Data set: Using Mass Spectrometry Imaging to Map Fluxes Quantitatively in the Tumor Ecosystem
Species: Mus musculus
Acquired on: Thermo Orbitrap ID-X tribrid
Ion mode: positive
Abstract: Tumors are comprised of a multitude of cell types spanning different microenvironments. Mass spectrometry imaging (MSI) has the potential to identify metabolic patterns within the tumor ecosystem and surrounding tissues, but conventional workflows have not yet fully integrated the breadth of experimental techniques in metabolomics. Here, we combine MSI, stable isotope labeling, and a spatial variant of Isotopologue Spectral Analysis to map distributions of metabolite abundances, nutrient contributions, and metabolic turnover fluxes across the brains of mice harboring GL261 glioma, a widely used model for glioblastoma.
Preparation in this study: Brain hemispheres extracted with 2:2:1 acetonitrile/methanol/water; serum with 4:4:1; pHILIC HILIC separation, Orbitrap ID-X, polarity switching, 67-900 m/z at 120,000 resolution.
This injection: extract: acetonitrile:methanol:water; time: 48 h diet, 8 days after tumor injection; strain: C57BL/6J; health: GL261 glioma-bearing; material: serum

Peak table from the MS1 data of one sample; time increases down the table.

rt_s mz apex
630 157.028 5.3e3
630 133.105 4.4e3
632 128.107 5.8e3
632 183.993 4.8e3
632 226.144 4.0e3
635 119.081 1.3e4
635 656.753 6.3e3
635 283.175 6.3e3
635 173.165 5.1e3
635 137.107 5.0e3
635 297.242 4.9e3
635 167.118 4.5e3
637 257.933 4.7e4
637 200.139 2.8e4
637 485.025 1.6e4
637 136.107 1.4e4
637 507.007 1.1e4
637 660.989 1.1e4
637 433.897 9.3e3
637 137.111 7.2e3
637 120.084 7.1e3
637 146.984 7.0e3
637 182.118 5.5e3
637 684.935 4.9e3
637 157.086 4.9e3
639 115.087 8.6e4
639 70.065 4.5e4
639 122.093 1.5e4
639 135.112 1.3e4
639 314.915 1.0e4
639 309.061 8.3e3
639 682.971 6.5e3
639 388.184 5.9e3
639 91.095 5.6e3
639 198.112 5.2e3
639 112.095 5.1e3
639 482.363 5.1e3
639 87.044 4.9e3
639 178.951 4.5e3
639 204.123 3.9e3
639 200.958 3.9e3
641 152.092 9.1e3
644 176.968 3.3e4
644 396.887 1.2e4
644 149.931 8.4e3
644 444.332 5.4e3
646 188.139 2.3e4
646 122.099 1.8e4
646 98.096 7.3e3
646 193.159 6.0e3
646 119.069 4.1e3
648 161.128 7.7e4
648 246.181 2.5e4
648 102.055 1.4e4
648 75.100 5.0e3
648 116.037 4.6e3
650 189.135 2.5e4
650 190.051 6.4e3
650 187.097 4.4e3
650 117.066 4.0e3
653 596.809 1.2e4
653 182.154 4.7e3
655 125.082 6.5e3
655 115.095 5.7e3
655 185.117 5.2e3
655 369.962 5.1e3
655 705.867 4.8e3
657 416.873 5.0e4
657 124.059 8.3e3
657 140.082 7.8e3
657 97.005 6.2e3
657 244.191 4.8e3
659 276.196 3.4e4
659 337.899 2.9e4
659 144.979 1.3e4
659 122.094 1.3e4
659 159.124 7.7e3
659 352.922 7.5e3
659 82.048 5.6e3
659 202.925 5.6e3
659 160.108 5.5e3
659 150.066 4.9e3
659 239.128 4.7e3
659 209.154 4.5e3
659 167.118 4.2e3
661 220.935 5.5e4
661 390.882 1.1e4
661 574.839 8.3e3
661 242.917 7.1e3
661 629.838 5.3e3
661 376.921 4.4e3
661 253.180 3.6e3
664 123.055 1.7e5
664 374.917 1.6e5
664 396.899 4.5e4
664 276.930 3.0e4
664 572.863 2.5e4
664 748.827 1.6e4
664 418.881 9.8e3
664 412.873 7.5e3
